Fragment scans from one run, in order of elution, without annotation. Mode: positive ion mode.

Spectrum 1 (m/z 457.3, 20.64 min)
- top [>50%]: 317.1, 374.0
- high [15-50%]: 316.2
- mid [4-15%]: 200.1, 234.0, 235.0, 262.2, 340.2, 429.3, 442.3, 443.3, 457.2
- low [<4%]: 428.2, 430.2

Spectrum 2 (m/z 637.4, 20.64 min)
- top [>50%]: 546.1
- high [15-50%]: 547.2, 577.1
- mid [4-15%]: 518.2, 550.1, 559.2, 560.4, 573.2, 578.2, 587.0, 605.1, 619.2
- low [<4%]: 531.1, 606.3

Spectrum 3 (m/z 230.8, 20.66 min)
- top [>50%]: 222.8, 224.0, 225.0
- high [15-50%]: 106.0, 139.9, 140.9, 141.9, 154.0, 188.9, 190.0, 194.2, 196.0, 202.1, 208.1

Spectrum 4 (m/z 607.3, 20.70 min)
- top [>50%]: 547.3, 588.2
- high [15-50%]: 352.1, 548.3, 589.2
- mid [4-15%]: 334.2, 353.2, 531.2, 549.2, 575.0
- low [<4%]: 502.3, 534.3, 570.3, 571.4

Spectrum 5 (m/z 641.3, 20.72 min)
- top [>50%]: 553.3
- high [15-50%]: 549.3, 552.4, 554.3, 580.3, 581.2, 608.1, 623.2
- mid [4-15%]: 221.1, 548.7, 563.2, 579.6, 609.1, 622.2

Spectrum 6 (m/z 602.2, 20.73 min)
- top [>50%]: 527.3, 583.1, 584.0
- high [15-50%]: 499.1, 500.3, 504.3, 515.4, 542.5, 543.3, 559.3, 585.0
- mid [4-15%]: 483.5, 529.4, 594.8

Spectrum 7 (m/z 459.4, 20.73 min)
- top [>50%]: 376.1
- high [15-50%]: 317.2, 318.1, 319.1
- mid [4-15%]: 262.2, 264.2, 316.3, 342.1, 375.1, 430.2, 431.2, 432.3, 444.3, 459.2

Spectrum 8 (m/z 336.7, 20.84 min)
- top [>50%]: 211.9, 238.0
- high [15-50%]: 179.0, 224.0, 226.0, 240.0, 252.0, 254.0, 266.0, 280.1, 304.1
- mid [4-15%]: 169.9, 198.0, 239.0

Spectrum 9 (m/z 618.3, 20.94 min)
- top [>50%]: 560.1
- high [15-50%]: 499.5, 527.2, 543.2, 545.3, 559.1, 591.2, 600.3
- mid [4-15%]: 498.1, 503.6, 515.3, 516.2, 582.4, 599.3

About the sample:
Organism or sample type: Hyalidium penicilliforme
Acquired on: LTQ Advantage Max spectrometer
Study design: Cyanobacterial strains identified as Hyalidium penicilliforme were profiled by mass spectrometry, apparently for molecular networking.
Sample: method: LTQ Advantage Max
Study: Cyanobacteria, Hyalidium penicilliforme
